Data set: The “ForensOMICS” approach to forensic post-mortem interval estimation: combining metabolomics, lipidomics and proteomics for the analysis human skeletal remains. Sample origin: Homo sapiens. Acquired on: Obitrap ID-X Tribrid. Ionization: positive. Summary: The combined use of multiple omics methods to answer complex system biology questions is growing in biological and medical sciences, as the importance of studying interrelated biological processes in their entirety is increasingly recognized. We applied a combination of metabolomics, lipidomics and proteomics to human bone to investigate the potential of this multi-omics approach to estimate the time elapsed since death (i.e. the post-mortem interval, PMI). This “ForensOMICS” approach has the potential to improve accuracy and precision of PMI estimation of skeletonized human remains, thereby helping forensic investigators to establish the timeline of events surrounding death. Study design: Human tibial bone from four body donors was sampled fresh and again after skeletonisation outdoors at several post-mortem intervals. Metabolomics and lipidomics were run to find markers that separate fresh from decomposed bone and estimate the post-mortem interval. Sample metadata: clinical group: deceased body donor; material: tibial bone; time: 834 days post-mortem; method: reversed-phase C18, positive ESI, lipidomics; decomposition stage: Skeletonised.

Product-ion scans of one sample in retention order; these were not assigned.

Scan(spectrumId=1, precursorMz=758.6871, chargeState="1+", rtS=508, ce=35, mz=[113.060,125.166,133.086,135.116,161.026,173.081,283.263,299.061,369.353,421.227,467.665,575.703,617.552,758.676], intensity=[45,26,26,30,29,42,41,100,73,37,39,42,45,62])

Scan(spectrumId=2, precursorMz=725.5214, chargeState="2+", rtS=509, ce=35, mz=[125.933,127.790,133.086,140.757,141.349,141.756,146.094,159.444,173.459,177.112,190.843,197.975,221.138,243.152,251.039,290.146,341.340,400.956,458.074,483.187,508.235,511.087,869.992,916.565,1069.183], intensity=[5,5,67,6,8,6,7,7,100,29,7,8,27,8,8,9,10,8,9,9,9,9,11,10,9])

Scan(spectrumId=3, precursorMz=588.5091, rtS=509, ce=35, mz=[89.059,117.051,138.041,177.112,231.095,283.263,293.880,346.235,497.543,497.719,553.540,570.500,588.509], intensity=[2,1,1,1,1,1,1,1,1,1,1,2,100])

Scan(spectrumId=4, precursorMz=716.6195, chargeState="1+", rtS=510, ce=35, mz=[83.086,89.060,93.070,95.086,97.102,109.102,111.117,119.086,121.102,123.118,133.087,133.102,135.118,147.118,149.134,161.134,175.149,189.165,201.165,203.181,215.181,233.228,243.212,257.228,259.244,369.314,369.326,369.355], intensity=[4,4,2,7,4,7,2,2,4,2,4,3,8,13,4,11,5,3,2,3,4,2,4,2,3,2,3,100])

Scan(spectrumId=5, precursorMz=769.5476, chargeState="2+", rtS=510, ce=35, mz=[131.070,133.086,173.460,177.112,221.138,265.164,283.176,297.314,309.190,341.342,353.218,356.295,357.797,359.234,369.352,370.355,481.889,519.466,610.592,628.601,648.903,761.538,769.542,1154.824,1163.365,1256.925,1300.935,1452.219], intensity=[7,100,87,48,25,11,8,9,7,12,9,8,7,7,11,9,6,8,20,28,9,8,16,8,8,8,10,8])

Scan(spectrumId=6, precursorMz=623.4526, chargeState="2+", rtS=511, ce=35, mz=[117.091,121.251,126.081,133.086,134.089,147.342,147.351,147.360,147.371,147.380,147.390,148.298,157.666,169.977,173.458,173.467,177.112,199.125,221.138,238.219,269.562,353.216,456.116,957.450,965.724,1175.600,1211.701], intensity=[13,11,12,91,23,14,34,53,21,13,17,13,17,16,100,18,51,16,21,15,17,17,15,19,28,18,17])

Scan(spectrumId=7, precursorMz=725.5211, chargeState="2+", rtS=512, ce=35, mz=[133.086,147.333,147.344,147.354,147.363,147.374,161.009,166.681,173.458,175.367,177.112,185.390,188.164,189.716,198.714,199.125,207.638,221.139,243.152,265.164,309.191,341.342,353.218,385.369,678.774,725.525,916.565,1272.587], intensity=[100,11,13,20,20,16,9,9,61,8,64,8,9,10,9,21,10,40,11,12,16,20,16,22,10,13,17,12])

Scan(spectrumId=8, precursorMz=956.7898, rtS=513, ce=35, mz=[104.031,134.888,143.121,146.982,147.002,197.237,210.080,357.781,417.373,457.129,572.113,599.502,836.614], intensity=[13,16,18,22,19,21,21,28,26,28,28,33,100])

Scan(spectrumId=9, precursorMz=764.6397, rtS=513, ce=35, mz=[95.085,105.021,153.970,183.800,184.073,190.224,354.295,369.352,424.272,435.420,493.387,593.575,605.358,685.365], intensity=[40,27,42,46,100,42,51,70,65,56,60,61,61,52])

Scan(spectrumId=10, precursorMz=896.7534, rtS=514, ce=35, mz=[109.936,111.122,113.047,119.911,127.956,235.769,364.691,440.207,515.369,538.719,549.487,589.490,645.759,896.744], intensity=[31,27,36,33,35,47,50,69,50,54,77,62,52,100])

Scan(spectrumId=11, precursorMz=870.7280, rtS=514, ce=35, mz=[104.920,197.055,198.860,200.965,263.262,285.849,286.853,386.366,489.396,588.550,781.434,870.730], intensity=[12,22,20,17,19,21,33,25,34,74,23,100])

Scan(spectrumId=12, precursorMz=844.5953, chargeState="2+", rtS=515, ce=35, mz=[173.457,173.466,177.112,209.946,222.297,234.653,275.158,285.058,321.813,324.204,339.393,367.300,368.304,376.899,562.534,782.730,798.593,820.485,844.597,1124.451], intensity=[4,3,1,1,1,1,1,1,1,1,1,1,2,1,3,1,2,1,100,1])

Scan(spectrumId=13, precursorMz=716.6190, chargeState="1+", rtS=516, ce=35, mz=[83.086,89.060,95.086,97.102,105.070,109.102,119.086,121.102,123.117,133.087,133.102,135.118,147.118,149.133,161.134,175.149,189.165,201.165,203.181,215.181,229.197,233.228,243.212,257.228,259.244,287.276,369.313,369.355], intensity=[2,3,5,2,2,5,2,3,2,2,2,6,10,3,10,5,3,2,3,3,2,2,3,3,2,2,3,100])

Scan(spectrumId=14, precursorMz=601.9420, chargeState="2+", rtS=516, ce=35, mz=[122.614,133.086,133.091,134.089,136.352,139.878,147.340,147.351,147.361,147.370,147.379,147.390,147.408,173.456,173.465,177.112,199.125,221.139,243.152,296.913,486.863,585.454,589.536,622.116,651.550,720.931,896.565,1112.681], intensity=[9,100,13,9,7,8,11,17,35,14,11,9,8,37,33,42,10,10,11,11,11,14,12,12,10,11,10,12])

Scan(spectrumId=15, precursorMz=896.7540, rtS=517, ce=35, mz=[109.101,148.850,170.010,234.211,240.101,242.154,250.063,284.749,381.934,505.388,549.488,593.496,614.561,791.295], intensity=[20,26,24,24,25,32,26,28,30,53,100,26,28,25])

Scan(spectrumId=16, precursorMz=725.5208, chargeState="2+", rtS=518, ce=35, mz=[133.086,147.328,147.348,147.357,147.367,147.377,160.326,168.107,173.460,176.098,177.112,199.125,221.044,221.138,257.407,283.177,297.315,309.191,341.342,713.292,717.001,725.517,901.323,1032.010,1065.647,1082.464,1139.807,1169.853], intensity=[100,12,17,42,24,13,12,14,94,12,60,12,12,38,12,13,12,22,18,13,15,25,14,13,13,13,15,17])

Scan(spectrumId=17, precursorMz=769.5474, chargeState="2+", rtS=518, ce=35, mz=[131.070,133.086,161.117,173.456,173.466,177.112,199.125,221.138,229.651,243.151,265.164,309.191,341.342,353.217,355.792,369.352,385.368,397.243,761.535,769.542,916.566,1049.643,1092.667,1125.825,1168.849,1212.867,1301.917,1345.963], intensity=[8,100,7,30,28,55,10,30,10,7,10,14,17,12,7,13,11,9,14,15,10,8,10,9,9,10,11,8])

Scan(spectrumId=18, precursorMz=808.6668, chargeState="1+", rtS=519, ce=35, mz=[128.116,130.066,151.954,184.073,201.804,361.766,428.821,464.208,760.497], intensity=[48,50,50,100,63,72,80,82,72])

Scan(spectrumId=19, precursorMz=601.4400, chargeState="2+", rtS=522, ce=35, mz=[111.759,115.525,124.248,126.801,133.086,134.023,134.089,136.475,138.897,146.606,173.461,177.112,207.379,221.139,246.610,247.645,343.683,397.781,412.115,475.391,478.769,805.097], intensity=[6,6,7,7,47,6,9,7,7,8,100,24,9,18,9,10,9,10,9,9,9,11])

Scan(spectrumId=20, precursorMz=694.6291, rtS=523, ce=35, mz=[105.070,590.566,694.629], intensity=[5,3,100])

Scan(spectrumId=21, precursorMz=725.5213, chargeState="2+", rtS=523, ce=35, mz=[131.071,133.086,134.089,139.004,155.099,159.219,161.133,173.456,173.465,177.112,189.602,204.658,221.138,232.808,307.426,309.192,339.795,367.336,369.353,383.331,424.523,454.390,457.162,577.520,797.608], intensity=[9,93,12,10,11,10,12,79,100,50,13,12,21,11,11,16,12,15,69,23,12,13,14,25,15])

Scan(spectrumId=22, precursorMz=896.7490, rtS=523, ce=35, mz=[103.986,130.032,135.116,138.144,143.924,255.322,261.253,347.656,428.922,462.775,465.359,467.373,549.488,646.731,886.704,894.266,896.757], intensity=[16,18,21,24,27,26,27,27,32,41,62,43,100,32,31,30,34])

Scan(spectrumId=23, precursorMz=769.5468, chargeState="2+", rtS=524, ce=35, mz=[133.086,147.355,147.364,173.460,175.096,177.112,199.125,221.138,251.664,265.164,341.342,353.216,369.353,370.357,385.369,761.037,769.550,872.540,916.566,961.591,987.589,1004.617,1137.705,1168.858,1180.711,1212.873,1256.897,1301.925], intensity=[100,17,12,47,9,55,17,27,8,10,13,8,9,8,14,15,21,9,10,9,8,12,8,11,8,13,12,9])

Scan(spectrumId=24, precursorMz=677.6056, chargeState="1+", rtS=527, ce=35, mz=[88.901,178.979,194.247,224.154,259.145,329.010,459.917,517.379,659.562,677.607], intensity=[1,1,1,1,1,1,1,1,4,100])

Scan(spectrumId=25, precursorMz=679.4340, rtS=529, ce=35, mz=[89.059,92.945,144.013,178.916,203.971,228.168,249.013,261.758,305.075,343.055,399.118,418.459,455.181,495.956,511.199,511.243,567.306,608.520,623.370,661.567,679.443], intensity=[4,2,2,2,3,2,3,2,3,31,30,3,36,3,5,100,19,3,5,6,13])

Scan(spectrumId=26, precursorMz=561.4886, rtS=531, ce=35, mz=[82.935,267.222,273.204,288.922,329.768,358.052,421.886,561.486], intensity=[11,11,11,15,10,10,11,100])

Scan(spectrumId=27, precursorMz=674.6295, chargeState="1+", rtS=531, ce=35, mz=[89.060,97.101,101.060,102.970,133.086,149.050,238.172,301.003], intensity=[100,37,75,37,76,38,44,39])

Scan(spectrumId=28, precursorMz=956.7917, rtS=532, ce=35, mz=[98.924,101.951,102.892,111.988,134.873,154.930,271.078,335.265,472.875,558.496,592.103,615.500,617.515,638.606], intensity=[36,42,46,42,48,62,71,67,65,65,70,100,82,70])

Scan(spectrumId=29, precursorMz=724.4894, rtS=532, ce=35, mz=[305.078,323.089,343.058,369.355,379.153,399.121,455.184,511.179,511.199,511.247,567.310,623.373,679.436], intensity=[2,1,14,1,2,23,32,2,2,100,36,26,7])

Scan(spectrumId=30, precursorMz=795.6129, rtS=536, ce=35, mz=[154.029,155.969,184.073,382.371,486.350,501.197,535.639,541.324,552.503,737.040,795.613], intensity=[6,6,7,8,7,8,8,8,9,9,100])

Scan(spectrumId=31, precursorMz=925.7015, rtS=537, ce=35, mz=[126.997,133.086,312.189,326.759,397.678,506.997,538.186,925.710], intensity=[10,14,15,16,19,15,16,100])

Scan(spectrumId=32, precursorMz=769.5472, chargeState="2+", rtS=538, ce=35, mz=[133.086,150.382,151.870,173.454,173.463,177.112,181.758,195.099,199.125,215.774,221.139,243.152,251.665,257.394,309.191,346.938,385.369,400.368,487.339,515.369,575.504,665.586,734.602,761.535,1005.628,1048.635,1137.697,1305.415], intensity=[90,7,6,17,100,57,7,11,14,8,25,9,11,8,11,8,11,9,12,9,9,8,9,9,11,10,10,9])

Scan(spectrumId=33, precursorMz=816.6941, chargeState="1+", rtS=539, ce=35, mz=[87.100,89.060,125.000,133.086,177.112,184.073,185.077,186.078,187.081,347.398], intensity=[2,2,8,3,2,100,30,17,1,1])

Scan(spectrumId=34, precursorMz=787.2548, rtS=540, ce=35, mz=[86.096,125.000,184.073], intensity=[6,7,100])

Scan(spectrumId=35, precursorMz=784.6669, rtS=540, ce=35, mz=[86.938,89.060,93.945,94.914,105.065,113.116,133.086,141.077,168.798,260.016,363.306,577.518,653.146,730.300], intensity=[34,65,39,38,52,46,69,59,68,81,72,100,87,83])

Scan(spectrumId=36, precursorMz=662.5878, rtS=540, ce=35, mz=[173.463,262.252,644.577,662.587], intensity=[3,1,1,100])

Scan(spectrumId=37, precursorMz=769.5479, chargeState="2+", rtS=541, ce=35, mz=[131.070,133.086,172.169,173.456,173.466,175.096,177.112,184.074,184.876,204.180,221.138,243.152,258.711,262.791,316.077,341.342,353.218,385.369,396.710,623.833,696.563,761.536,1044.892,1092.671,1256.905,1489.039], intensity=[10,100,8,68,63,9,53,19,7,9,27,17,10,9,9,24,13,13,11,10,11,20,11,13,13,11])

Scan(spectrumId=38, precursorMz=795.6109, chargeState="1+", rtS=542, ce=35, mz=[95.085,129.133,135.071,151.104,154.187,156.799,184.073,192.083,206.007,213.112,319.058,331.932,496.373,513.353,515.370,623.502,649.013,795.610], intensity=[2,2,2,2,2,2,7,2,2,3,2,2,4,6,8,4,2,100])

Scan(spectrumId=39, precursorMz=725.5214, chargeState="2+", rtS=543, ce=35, mz=[126.872,129.141,133.086,134.089,151.778,162.193,173.457,173.466,177.112,199.627,219.149,221.138,222.055,240.965,243.151,251.665,279.231,359.680,367.337,369.352,383.331,390.122,453.357,526.214,718.008,1043.246,1194.584,1214.871], intensity=[8,9,100,10,10,10,92,49,43,10,11,24,10,11,12,12,12,10,56,64,15,10,21,13,16,12,13,15])

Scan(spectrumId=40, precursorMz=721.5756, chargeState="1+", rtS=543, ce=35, mz=[121.101,130.065,207.227,271.776,293.245,293.296,299.701,327.064,353.230,370.356,449.042,721.574], intensity=[1,1,1,1,1,1,1,1,50,1,1,100])

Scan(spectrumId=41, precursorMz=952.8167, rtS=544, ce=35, mz=[108.111,121.040,131.880,133.086,157.923,201.849,222.023,223.032,334.909,567.967,577.595,853.166], intensity=[34,39,41,54,41,51,46,47,55,75,100,72])

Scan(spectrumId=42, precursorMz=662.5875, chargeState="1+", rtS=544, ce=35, mz=[644.577,662.587], intensity=[2,100])

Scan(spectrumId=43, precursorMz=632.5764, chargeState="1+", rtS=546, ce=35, mz=[250.253,262.253,614.587,632.577], intensity=[2,2,1,100])

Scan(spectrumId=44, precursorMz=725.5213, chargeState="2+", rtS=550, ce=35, mz=[131.070,131.618,133.086,134.089,136.038,163.348,173.461,175.096,177.112,182.815,183.801,199.124,221.138,224.157,246.039,286.451,341.341,359.514,367.338,367.646,369.352,453.358,1037.774,1125.819,1257.903], intensity=[14,6,80,17,6,6,100,14,40,9,7,10,29,8,10,9,12,9,17,8,38,11,12,11,11])

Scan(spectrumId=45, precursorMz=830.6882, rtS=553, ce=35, mz=[108.938,158.827,175.981,184.073,205.818,227.287,264.269,265.272,283.944,311.295,411.872,605.609,638.399,720.577], intensity=[27,36,37,75,41,34,100,46,42,73,43,50,54,45])

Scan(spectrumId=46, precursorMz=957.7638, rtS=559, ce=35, mz=[115.158,121.142,162.011,191.222,198.994,391.245,536.310,559.889,564.070,600.441,674.511,675.508,695.301,957.763], intensity=[6,6,7,7,8,8,9,8,9,10,9,11,8,100])

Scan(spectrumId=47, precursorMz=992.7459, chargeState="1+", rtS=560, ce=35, mz=[109.048,120.938,136.177,235.212,257.936,257.950,451.411,459.859,509.674,538.959,545.242,549.244,767.585], intensity=[45,51,56,67,66,71,78,74,74,68,79,100,76])

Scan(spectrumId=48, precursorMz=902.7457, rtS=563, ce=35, mz=[97.999,104.090,104.980,115.839,133.086,147.950,177.113,187.816,221.139,247.010,284.244,306.026,388.058,409.169,471.465,539.417,590.419,603.461,743.424,902.753], intensity=[26,31,31,26,100,42,77,48,51,50,54,58,48,54,49,49,52,48,53,85])

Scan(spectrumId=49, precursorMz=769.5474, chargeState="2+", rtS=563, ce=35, mz=[133.086,134.089,168.098,173.461,177.112,179.623,183.947,191.235,195.665,199.125,221.138,226.676,238.211,247.579,262.784,341.342,353.217,364.441,385.027,385.369,397.244,403.608,761.038,761.531,769.541,1168.836,1213.869], intensity=[90,8,8,100,64,8,9,9,8,9,31,8,8,8,9,19,14,8,9,10,13,10,15,12,14,15,11])

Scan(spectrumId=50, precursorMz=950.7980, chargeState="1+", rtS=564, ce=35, mz=[97.101,98.110,101.031,225.769,248.215,275.823,277.218,393.967,488.667,493.388,533.419,603.535,615.495], intensity=[18,18,15,28,34,30,30,31,30,98,50,100,35])

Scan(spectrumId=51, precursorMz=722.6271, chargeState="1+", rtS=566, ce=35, mz=[340.285,369.355,722.633], intensity=[1,1,100])
